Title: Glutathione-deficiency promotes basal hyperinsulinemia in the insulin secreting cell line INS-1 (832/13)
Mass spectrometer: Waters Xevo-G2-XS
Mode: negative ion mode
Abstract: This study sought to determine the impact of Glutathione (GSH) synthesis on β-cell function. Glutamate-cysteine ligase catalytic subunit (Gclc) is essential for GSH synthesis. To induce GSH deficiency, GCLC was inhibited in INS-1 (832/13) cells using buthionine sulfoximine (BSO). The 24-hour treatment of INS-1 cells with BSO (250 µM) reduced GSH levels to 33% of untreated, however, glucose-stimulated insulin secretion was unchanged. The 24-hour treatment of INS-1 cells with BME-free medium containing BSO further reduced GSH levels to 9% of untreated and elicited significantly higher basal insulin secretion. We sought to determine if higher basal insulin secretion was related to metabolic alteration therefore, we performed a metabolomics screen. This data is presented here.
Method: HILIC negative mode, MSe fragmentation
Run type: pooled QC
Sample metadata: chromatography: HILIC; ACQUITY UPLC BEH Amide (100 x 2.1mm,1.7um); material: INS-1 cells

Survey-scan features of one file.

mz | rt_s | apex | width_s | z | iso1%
633.237 | 241 | 3.8e3 | 5 | - | -
542.178 | 241 | 3.6e3 | 12 | - | -
513.180 | 241 | 3.1e3 | 8 | - | -
229.007 | 241 | 3.1e3 | 12 | - | -
157.075 | 241 | 3.1e3 | 7 | - | -
346.973 | 241 | 3.0e3 | 52 | - | -
307.079 | 241 | 3.0e3 | 7 | - | -
594.219 | 241 | 2.9e3 | 6 | - | -
473.188 | 241 | 2.6e3 | 6 | - | -
567.197 | 241 | 2.6e3 | 9 | - | -
158.059 | 241 | 2.6e3 | 9 | - | -
611.216 | 241 | 2.5e3 | 9 | 1 | 55
544.223 | 241 | 2.5e3 | 9 | - | -
160.843 | 242 | 4.6e4 | 4 | - | -
119.947 | 242 | 8.6e3 | 4 | - | -
156.011 | 242 | 5.5e3 | 77 | - | -
285.085 | 242 | 5.2e3 | 10 | - | -
314.069 | 242 | 5.0e3 | 10 | - | -
442.263 | 242 | 4.3e3 | 7 | - | -
447.181 | 242 | 4.1e3 | 11 | - | -
496.159 | 242 | 4.0e3 | 12 | 1 | 40
523.175 | 242 | 3.0e3 | 8 | - | -
426.116 | 242 | 2.7e3 | 13 | - | -
367.106 | 243 | 5.9e4 | 8 | 1 | 13
366.107 | 243 | 1.4e4 | 8 | - | -
148.046 | 243 | 1.2e4 | 6 | - | -
372.107 | 243 | 5.6e3 | 11 | - | -
417.212 | 243 | 5.6e3 | 7 | - | -
446.180 | 243 | 5.1e3 | 11 | - | -
377.152 | 243 | 4.6e3 | 8 | - | -
470.143 | 243 | 3.4e3 | 12 | - | -
215.033 | 245 | 6.1e4 | 10 | - | -
317.147 | 245 | 2.0e4 | 5 | 1 | 20
476.260 | 245 | 1.7e4 | 7 | 1 | 23
179.055 | 245 | 1.3e4 | 11 | 1 | 11
356.157 | 245 | 8.6e3 | 6 | - | -
258.922 | 245 | 8.6e3 | 9 | - | -
448.228 | 245 | 5.8e3 | 4 | - | -
132.866 | 245 | 5.4e3 | 15 | - | -
134.864 | 245 | 4.9e3 | 14 | - | -
167.081 | 245 | 3.0e3 | 14 | - | -
123.901 | 245 | 2.8e3 | 24 | - | -
363.110 | 245 | 2.5e3 | 17 | - | -
394.117 | 245 | 2.5e3 | 11 | - | -
257.924 | 245 | 2.5e3 | 6 | - | -
501.201 | 245 | 2.4e3 | 12 | - | -
136.107 | 246 | 7.0e4 | 6 | - | -
130.843 | 246 | 4.2e4 | 4 | - | -
349.126 | 246 | 3.1e4 | 5 | 1 | 16
135.103 | 246 | 1.9e4 | 5 | - | -
414.246 | 246 | 1.8e4 | 6 | 1 | 31
343.173 | 246 | 1.8e4 | 6 | 1 | 29
217.028 | 246 | 1.8e4 | 12 | - | -
359.148 | 246 | 7.7e3 | 6 | - | -
445.171 | 246 | 7.2e3 | 7 | - | -
430.225 | 246 | 6.6e3 | 4 | - | -
299.139 | 246 | 6.3e3 | 7 | - | -
329.156 | 246 | 6.1e3 | 5 | - | -
188.045 | 246 | 5.7e3 | 5 | - | -
187.108 | 246 | 5.5e3 | 7 | - | -
319.128 | 246 | 4.1e3 | 6 | - | -
194.130 | 246 | 3.0e3 | 5 | - | -
198.953 | 246 | 2.9e3 | 11 | - | -
276.930 | 246 | 2.7e3 | 5 | - | -
197.806 | 246 | 2.7e3 | 6 | - | -
196.993 | 246 | 2.7e3 | 17 | - | -
126.055 | 246 | 2.6e3 | 7 | - | -
462.237 | 246 | 2.6e3 | 8 | - | -
379.115 | 246 | 2.4e3 | 11 | - | -
436.242 | 246 | 2.4e3 | 4 | - | -
487.236 | 246 | 2.4e3 | 6 | - | -
162.838 | 247 | 1.5e4 | 9 | 1 | 7
328.211 | 247 | 1.4e4 | 6 | - | -
311.027 | 247 | 3.0e3 | 4 | - | -
154.943 | 247 | 3.0e3 | 9 | - | -
210.154 | 248 | 8.8e3 | 4 | - | -
310.179 | 248 | 6.0e3 | 4 | - | -
209.151 | 248 | 3.9e3 | 5 | - | -
316.150 | 248 | 3.5e3 | 7 | - | -
431.228 | 249 | 1.5e4 | 4 | - | -
119.016 | 249 | 2.7e3 | 19 | - | -
413.204 | 251 | 3.4e4 | 5 | - | -
369.177 | 251 | 6.1e3 | 5 | - | -
256.233 | 251 | 2.4e3 | 7 | - | -
128.034 | 252 | 1.9e4 | 5 | 1 | 6
216.112 | 252 | 1.0e4 | 6 | - | -
187.010 | 252 | 6.5e3 | 14 | - | -
116.070 | 252 | 4.8e3 | 5 | - | -
472.132 | 252 | 3.9e3 | 5 | - | -
472.275 | 252 | 2.7e3 | 5 | 1 | 37
180.116 | 252 | 2.5e3 | 4 | - | -
195.134 | 253 | 1.5e4 | 4 | - | -
196.060 | 253 | 9.5e3 | 5 | - | -
194.045 | 253 | 7.5e3 | 5 | - | -
150.054 | 253 | 7.2e3 | 5 | - | -
267.067 | 253 | 5.7e3 | 7 | - | -
188.083 | 253 | 4.8e3 | 7 | - | -
148.039 | 253 | 3.6e3 | 6 | - | -
144.028 | 253 | 2.5e3 | 7 | - | -
217.119 | 254 | 7.1e3 | 4 | - | -
